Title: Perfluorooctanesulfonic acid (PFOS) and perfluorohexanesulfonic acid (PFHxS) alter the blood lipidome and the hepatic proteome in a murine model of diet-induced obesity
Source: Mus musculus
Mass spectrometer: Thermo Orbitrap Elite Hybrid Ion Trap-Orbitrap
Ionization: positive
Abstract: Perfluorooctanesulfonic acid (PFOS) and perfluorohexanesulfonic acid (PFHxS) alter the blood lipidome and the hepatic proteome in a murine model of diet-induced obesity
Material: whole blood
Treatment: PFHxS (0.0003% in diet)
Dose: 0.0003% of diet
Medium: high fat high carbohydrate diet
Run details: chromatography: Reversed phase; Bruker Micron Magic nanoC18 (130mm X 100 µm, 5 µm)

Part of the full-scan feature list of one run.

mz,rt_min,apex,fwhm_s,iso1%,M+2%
839.174,50.33,2.7e4,24,68,-
565.054,50.33,2.7e4,71,38,-
689.230,50.33,2.5e4,24,-,-
860.324,50.33,2.3e4,35,-,-
1294.361,50.33,2.3e4,28,103,-
805.262,50.33,2.2e4,32,-,-
647.165,50.33,2.1e4,40,64,-
471.095,50.39,4.4e4,80,-,-
686.182,50.39,2.8e4,44,-,-
850.249,50.46,2.0e5,35,77,55
617.154,50.46,1.6e5,40,47,32
579.106,50.46,1.2e5,71,43,-
639.628,50.46,5.8e4,64,46,-
711.111,50.46,5.7e4,75,55,40
760.201,50.46,4.2e4,35,61,-
603.139,50.46,3.5e4,44,-,-
661.180,50.46,2.5e4,44,-,-
990.190,50.46,2.5e4,44,70,-
836.197,50.46,2.4e4,36,-,-
465.143,50.46,2.3e4,40,-,-
669.154,50.46,2.3e4,59,-,-
702.212,50.46,2.2e4,56,70,70
788.615,50.46,2.1e4,90,-,-
623.614,50.46,2.1e4,75,-,-
640.072,50.46,2.1e4,54,-,-
493.387,50.53,2.4e4,60,-,-
565.566,50.53,2.2e4,48,-,-
483.076,50.59,2.4e4,73,-,-
785.130,50.59,2.0e4,20,-,-
462.147,50.65,5.7e5,44,26,15
788.520,50.71,5.3e4,77,60,15
449.121,50.71,2.0e4,27,-,-
834.598,50.71,2.0e4,90,57,-
787.601,50.78,3.1e4,90,-,-
790.557,50.78,2.8e4,94,-,-
489.092,50.78,2.5e4,69,-,-
352.340,50.99,7.5e5,67,19,1
784.584,51.13,5.8e4,82,49,-
746.604,51.13,5.3e4,86,47,10
753.612,51.13,3.4e4,90,-,-
759.572,51.13,3.0e4,86,-,-
809.586,51.13,2.0e4,78,-,-
760.585,51.20,4.0e5,86,37,9
782.567,51.20,1.9e5,78,43,-
810.599,51.20,7.6e4,86,59,18
786.598,51.20,5.5e4,90,-,-
568.339,51.20,3.9e4,58,32,-
732.553,51.20,3.3e4,86,51,-
756.550,51.20,2.1e4,69,-,-
806.567,51.20,2.0e4,90,53,-
804.549,51.20,2.0e4,69,-,-
734.569,51.33,1.2e5,94,43,-
758.569,51.33,6.8e4,90,-,-
808.582,51.33,3.9e4,86,-,-
542.321,51.33,2.0e4,58,31,-
399.080,51.54,3.2e4,17,67,-
369.351,51.61,5.4e4,120,24,-
376.395,51.61,3.0e4,68,28,-
395.102,51.69,1.0e5,79,12,-
605.549,52.25,5.6e4,93,-,-
393.086,52.25,4.3e4,21,11,-
451.164,52.47,4.0e5,46,20,2
473.146,52.47,1.8e5,46,17,2
489.111,52.52,3.0e4,39,-,-
476.313,52.52,2.4e4,33,21,-
606.552,52.52,2.0e4,93,18,-
494.324,52.59,7.2e4,32,19,-
546.355,52.59,3.3e4,83,30,-
526.329,52.72,5.8e4,29,26,-
355.070,52.74,5.5e5,18,-,-
544.339,52.81,2.6e5,33,29,2
478.329,52.86,7.6e4,46,21,3
502.330,52.86,4.2e4,66,23,-
520.339,52.89,1.6e5,73,23,3
496.340,52.95,8.8e4,42,21,3
776.233,53.29,6.1e5,92,75,62
780.228,53.43,5.9e4,71,30,10
